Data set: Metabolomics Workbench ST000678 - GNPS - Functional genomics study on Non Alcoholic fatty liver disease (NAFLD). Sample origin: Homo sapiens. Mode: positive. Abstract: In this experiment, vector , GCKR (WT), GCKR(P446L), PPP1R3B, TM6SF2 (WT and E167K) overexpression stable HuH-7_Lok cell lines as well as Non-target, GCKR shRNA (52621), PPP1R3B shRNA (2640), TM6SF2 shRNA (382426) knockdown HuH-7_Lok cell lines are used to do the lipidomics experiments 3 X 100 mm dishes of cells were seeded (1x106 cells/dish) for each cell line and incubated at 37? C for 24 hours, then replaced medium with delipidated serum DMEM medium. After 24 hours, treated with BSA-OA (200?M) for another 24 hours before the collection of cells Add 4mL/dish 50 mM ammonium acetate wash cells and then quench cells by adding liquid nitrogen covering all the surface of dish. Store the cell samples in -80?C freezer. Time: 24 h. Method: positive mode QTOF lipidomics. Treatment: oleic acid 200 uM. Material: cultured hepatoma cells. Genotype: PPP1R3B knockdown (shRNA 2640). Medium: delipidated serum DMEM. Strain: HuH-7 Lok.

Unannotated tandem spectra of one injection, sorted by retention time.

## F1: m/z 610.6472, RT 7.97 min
265.252  6
311.258  47
313.275  22
326.301  5
337.279  9
339.291  70
341.307  10
354.331  7
354.346  4
355.072  7
365.305  3
575.502  100
575.567  4
577.507  8
592.587  2
593.518  11

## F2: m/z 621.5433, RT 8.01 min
236.238  22
237.241  15
254.247  4
255.252  2
265.252  6
339.291  72
529.500  3
573.584  2
585.580  11
603.583  100
621.549  81

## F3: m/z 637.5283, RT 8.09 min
272.243  12
290.260  14
312.307  6
313.274  79
314.278  70
337.284  8
339.289  63
340.288  8
363.289  13
367.323  9
581.228  7
601.613  11
602.523  65
603.534  100
604.555  6
619.629  14
620.537  19
621.547  31

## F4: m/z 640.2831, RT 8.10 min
314.278  2
339.290  23
340.294  41
341.297  25
603.535  3
604.539  17
605.542  100
623.551  8

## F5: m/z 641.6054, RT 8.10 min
339.289  9
340.295  19
341.297  26
342.299  14
604.540  6
605.540  6
606.545  100
624.556  8

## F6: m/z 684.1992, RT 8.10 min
147.065  1
207.033  2
221.086  4
266.999  2
281.053  3
295.100  1
324.986  1
341.019  17
355.071  11
400.986  2
415.036  1
429.090  28
475.015  1
489.057  1
684.206  100

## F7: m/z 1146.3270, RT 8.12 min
267.002  1
281.052  2
297.077  1
341.024  3
355.070  11
371.104  11
415.042  1
429.091  10
445.120  9
503.111  3
519.138  1
577.128  1
835.169  2
835.683  3
836.164  1
836.196  2
1111.291  10
1146.324  100

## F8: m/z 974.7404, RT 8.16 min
264.268  11
614.625  10
632.635  74
650.645  13
794.691  3
892.676  5
956.738  86
974.754  100

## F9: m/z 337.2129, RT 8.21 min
59.063  100
236.132  3
279.087  3
295.216  3
337.216  58

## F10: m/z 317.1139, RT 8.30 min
59.067  3
88.111  2
98.973  4
127.082  2
214.951  2
256.960  10
258.097  1
275.158  1
299.279  4
317.116  100

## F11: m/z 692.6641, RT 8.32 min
299.275  4
300.275  6
301.141  5
301.279  4
302.144  4
317.284  6
318.287  10
319.291  6
339.288  33
340.293  53
341.296  31
391.319  18
392.324  42
393.328  35
413.266  10
414.267  15
657.571  100
675.584  93

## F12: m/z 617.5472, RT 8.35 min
250.251  2
251.257  2
262.256  2
263.252  1
313.274  2
314.275  4
315.280  4
316.284  2
341.306  2
342.306  3
343.310  4
344.313  3
580.536  2
581.547  2
582.545  21
599.591  10
600.540  1
617.550  100

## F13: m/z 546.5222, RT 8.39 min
69.077  1
177.114  1
247.205  1
247.244  1
250.252  2
252.272  4
262.252  22
264.271  31
280.268  2
282.281  4
284.298  1
291.230  2
403.234  2
516.505  1
528.509  9
529.375  9
546.521  100

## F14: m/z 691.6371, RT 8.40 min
313.273  6
314.276  5
315.267  4
316.272  4
318.285  4
339.288  16
340.292  14
341.304  15
342.308  16
367.320  12
368.324  13
389.302  11
390.308  14
391.317  10
392.322  12
413.263  9
656.568  100
674.577  79

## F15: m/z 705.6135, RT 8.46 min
59.062  100
184.072  19
339.282  12
340.287  12
405.321  8
406.329  12
406.346  12
441.303  8
586.587  11
604.589  9
604.609  16
630.626  10
645.533  19
647.537  8
670.574  15
670.599  26
687.673  10
688.595  58

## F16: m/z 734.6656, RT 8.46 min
86.069  5
88.113  13
184.072  100
341.299  3
549.486  4
609.297  3
633.614  5
699.610  6
717.690  4
732.223  3
734.676  64

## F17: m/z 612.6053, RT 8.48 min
264.268  55
311.261  2
313.275  24
339.290  22
341.297  1
500.259  1
577.519  47
594.556  2
594.626  1
595.526  2
595.550  2
612.607  100

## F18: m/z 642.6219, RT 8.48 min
339.289  11
340.293  21
341.300  25
342.309  21
343.312  15
605.551  2
606.551  4
607.556  100
625.564  9

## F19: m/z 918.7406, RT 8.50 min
149.024  6
184.071  4
205.083  13
279.158  32
339.290  17
341.306  24
603.529  9
605.554  100
640.586  43
733.605  7
831.711  31
836.695  13
858.493  6
858.653  12
883.790  5
900.634  7
900.673  16
901.722  3

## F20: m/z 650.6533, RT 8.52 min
264.268  12
265.271  16
266.276  6
283.284  2
339.289  4
340.295  4
367.321  3
368.322  4
614.617  9
632.551  6
632.624  100

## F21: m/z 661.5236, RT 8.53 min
205.195  7
219.214  4
259.235  3
275.276  6
285.254  17
289.253  9
301.134  5
303.268  45
321.276  5
339.290  3
341.306  97
355.324  13
359.304  7
377.303  48
391.329  4
407.372  3
643.567  100

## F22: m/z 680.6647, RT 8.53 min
59.063  3
304.274  2
341.305  5
342.307  8
343.311  5
377.303  3
378.310  6
379.314  5
381.301  13
409.330  10
439.203  5
495.263  18
551.327  21
575.503  8
607.391  29
645.569  19
663.453  100
663.584  10

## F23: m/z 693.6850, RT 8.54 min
301.144  3
302.144  4
311.260  10
312.261  7
339.292  18
340.295  19
368.323  4
393.336  16
394.340  23
413.266  6
414.271  13
415.272  13
421.368  10
422.370  12
630.611  11
648.636  5
658.582  100
676.606  23

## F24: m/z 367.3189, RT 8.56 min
69.070  2
88.113  70
89.116  27
109.102  1
293.281  2
322.311  3
367.320  100

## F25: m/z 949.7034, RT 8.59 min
184.072  2
301.137  5
670.610  9
671.556  100

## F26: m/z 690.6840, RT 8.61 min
59.062  6
287.240  3
289.256  2
297.255  3
315.268  10
317.282  4
339.292  7
341.304  52
361.273  4
367.316  13
369.336  16
389.304  10
391.323  8
413.267  3
575.498  2
655.567  38
673.579  34
690.680  100

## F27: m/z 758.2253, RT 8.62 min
147.066  1
184.074  1
207.033  1
221.083  3
266.997  1
281.051  14
295.108  1
326.963  1
341.020  7
355.069  3
415.038  5
429.089  8
475.008  1
503.106  12
673.617  1
741.187  1
758.222  100

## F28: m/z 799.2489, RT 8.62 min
59.064  8
184.071  2
279.149  1
331.229  1
391.289  4
392.296  3
515.432  1
658.596  1
683.578  1
695.608  1
740.490  1
799.249  100

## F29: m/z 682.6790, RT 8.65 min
59.063  10
381.326  1
382.332  2
395.341  2
441.204  2
496.271  4
497.274  3
552.341  1
553.323  4
606.602  2
608.392  2
609.400  12
619.620  2
647.574  6
647.604  2
647.630  2
665.458  38
682.682  100

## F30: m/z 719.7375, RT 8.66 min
88.112  3
338.274  3
339.292  46
340.292  41
345.308  6
346.314  6
401.339  4
419.352  31
420.359  49
421.367  5
447.385  3
578.543  3
604.534  7
651.634  5
659.519  2
684.601  100
702.613  92
719.744  15

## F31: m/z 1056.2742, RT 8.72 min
266.997  1
281.053  3
297.091  1
339.289  2
341.014  3
355.070  9
371.103  13
415.039  1
429.084  5
445.119  9
503.117  1
519.152  1
577.520  1
603.532  15
996.422  1
1021.793  1
1039.800  1
1056.273  100

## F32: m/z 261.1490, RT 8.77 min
98.977  100
99.977  40
100.967  6
102.125  12
109.102  12
139.999  41
140.978  14
158.994  83
159.033  29
160.003  29
160.029  29
201.030  41

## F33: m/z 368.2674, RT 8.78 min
84.082  3
88.112  100
89.117  47
90.120  14
102.090  11
102.130  3
113.034  4
165.970  2
199.964  13
281.111  4
302.143  11
323.312  17
351.202  5
368.267  41

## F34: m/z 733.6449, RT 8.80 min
59.062  33
184.073  91
266.260  16
290.256  15
370.357  16
387.357  26
388.362  32
388.373  17
409.334  88
410.334  100
434.331  22
461.362  16
628.533  49
673.572  20
673.619  13
698.586  14
716.578  36
731.223  20

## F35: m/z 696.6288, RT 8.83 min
59.063  12
149.134  3
175.147  3
177.164  3
203.179  3
217.197  3
257.228  3
271.245  4
343.310  3
407.366  11
425.378  12
579.535  4
581.539  44
651.653  3
661.599  8
679.404  3
679.603  14
696.634  100

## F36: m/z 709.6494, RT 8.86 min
59.062  46
264.270  8
381.306  11
382.303  13
409.330  90
410.330  100
438.357  11
575.499  8
576.525  11
604.538  94
608.392  11
632.628  24
633.645  17
650.648  11
664.454  20
692.574  7
692.615  9
707.410  8

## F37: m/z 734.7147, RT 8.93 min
59.063  6
184.074  8
264.271  1
437.365  1
463.382  1
519.441  2
547.459  2
601.519  1
633.610  1
633.631  3
633.659  2
635.660  1
658.657  1
674.651  2
699.599  1
717.633  1
717.707  2
734.710  100

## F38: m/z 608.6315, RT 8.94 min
240.270  2
268.300  19
286.309  3
313.139  1
340.356  7
368.381  1
590.627  27
606.703  1
608.632  100

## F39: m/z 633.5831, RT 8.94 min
252.268  9
253.273  6
264.269  100
265.272  79
282.279  15
283.284  13
369.388  3
603.629  12
615.627  45
631.610  3

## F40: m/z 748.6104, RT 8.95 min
184.065  1
184.073  1
424.353  1
425.366  1
432.350  14
432.387  1
465.318  1
492.374  2
604.545  1
607.544  4
629.563  1
640.581  1
713.575  1
730.606  2
731.600  1
731.642  3
731.666  3
748.607  100

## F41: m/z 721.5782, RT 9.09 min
59.062  6
339.295  6
340.290  6
341.303  9
342.309  7
397.274  9
419.352  5
420.354  9
421.365  3
422.363  3
423.377  4
424.390  7
450.390  3
580.548  3
653.682  4
686.615  100
704.626  23
721.580  35

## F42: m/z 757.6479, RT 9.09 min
59.062  2
184.068  1
281.056  1
367.244  2
604.547  1
672.635  6
675.645  11
697.477  3
699.600  1
757.643  100

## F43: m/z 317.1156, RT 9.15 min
59.062  1
88.109  1
98.975  2
102.091  1
128.956  2
131.001  1
132.061  1
238.872  3
256.956  3
256.966  12
257.250  1
275.182  1
282.261  2
298.894  1
299.198  2
300.258  3
317.115  100

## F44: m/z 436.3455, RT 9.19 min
113.055  4
113.137  7
149.023  43
167.035  11
217.055  8
261.044  12
261.138  5
279.149  7
279.166  7
354.366  4
377.128  25
391.285  100
395.096  3
419.321  7

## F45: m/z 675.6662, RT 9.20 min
360.352  24
640.627  100
658.640  4
675.665  11

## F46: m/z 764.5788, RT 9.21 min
101.106  1
102.129  8
343.257  3
343.274  1
422.333  1
493.421  2
579.530  8
649.558  1
663.469  2
679.588  1
679.638  2
680.630  3
681.618  3
682.629  20
702.582  4
702.609  7
704.619  2
764.572  100

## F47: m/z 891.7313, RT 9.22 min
573.487  15
574.489  30
575.500  10
576.508  17
592.502  2
601.513  8
602.518  16
603.535  7
604.534  19
838.731  10
856.748  100
873.770  2
874.761  7

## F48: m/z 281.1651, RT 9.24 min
121.028  3
122.032  3
123.034  3
149.023  55
150.026  85
151.029  100
205.082  4
206.087  8
207.091  16
281.165  30

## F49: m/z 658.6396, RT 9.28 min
360.350  17
640.629  100
658.645  14

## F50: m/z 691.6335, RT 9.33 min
301.140  32
409.387  3
413.267  100

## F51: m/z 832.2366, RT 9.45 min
207.040  1
221.083  4
281.051  7
341.016  2
355.070  19
415.035  4
429.088  2
503.102  2
503.128  1
549.487  3
549.500  1
550.487  1
577.119  1
577.521  1
577.548  2
814.716  1
815.198  1
832.237  100

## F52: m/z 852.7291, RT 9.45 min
535.471  3
537.495  2
551.493  2
553.447  11
561.480  2
563.504  11
565.523  3
577.517  61
578.524  2
579.477  16
579.551  1
591.537  6
705.563  1
817.674  3
817.733  3
835.693  4
835.721  6
852.738  100

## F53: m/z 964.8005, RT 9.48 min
88.113  2
309.218  2
339.290  2
603.533  15
619.531  8
623.493  2
647.493  3
649.523  4
665.513  5
677.545  1
686.445  3
834.622  3
911.790  2
929.759  18
946.766  1
946.812  1
947.750  3
964.801  100

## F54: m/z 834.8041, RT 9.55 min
59.067  3
88.113  16
309.276  3
370.357  3
521.458  9
534.489  55
535.490  100
547.462  6
547.493  2
549.485  52
562.513  3
563.537  4
575.506  14
575.549  2
577.519  6
603.532  6
758.713  2
817.749  96

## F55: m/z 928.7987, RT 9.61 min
313.275  1
339.289  2
575.505  1
577.519  10
601.518  3
603.535  4
605.516  4
611.482  3
619.529  1
627.535  1
629.490  18
637.490  3
655.509  9
857.761  2
893.658  1
893.733  17
911.764  7
928.789  100

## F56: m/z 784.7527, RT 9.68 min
184.073  6
264.268  12
280.267  1
439.429  1
502.390  1
502.497  13
546.518  1
784.748  100

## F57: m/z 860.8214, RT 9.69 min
88.112  9
313.276  6
339.288  7
535.485  6
547.470  13
549.486  83
561.449  8
561.487  9
573.484  9
575.499  50
577.515  100
578.516  9
587.462  7
589.482  6
603.542  12
825.693  7
843.703  25
843.746  24

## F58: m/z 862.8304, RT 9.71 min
59.062  3
549.484  7
550.495  4
551.497  3
563.471  12
563.510  2
575.503  14
577.519  31
578.521  4
579.529  5
589.483  6
591.493  3
603.531  10
743.632  2
804.779  2
827.709  3
845.724  9
862.828  100

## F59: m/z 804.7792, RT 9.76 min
256.263  1
266.283  2
284.294  4
302.306  2
504.514  5
505.424  5
507.441  4
519.441  4
522.524  48
533.456  10
540.535  20
547.472  5
548.540  2
561.488  5
566.549  2
575.504  2
786.769  21
804.773  100

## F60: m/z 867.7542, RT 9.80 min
285.239  5
311.242  9
312.241  5
521.456  68
522.459  100
546.457  7
552.508  6
566.485  4
568.440  7
594.516  9
595.476  10
596.471  29
598.488  9
621.490  6
622.490  19
624.502  8
650.525  7
850.694  33
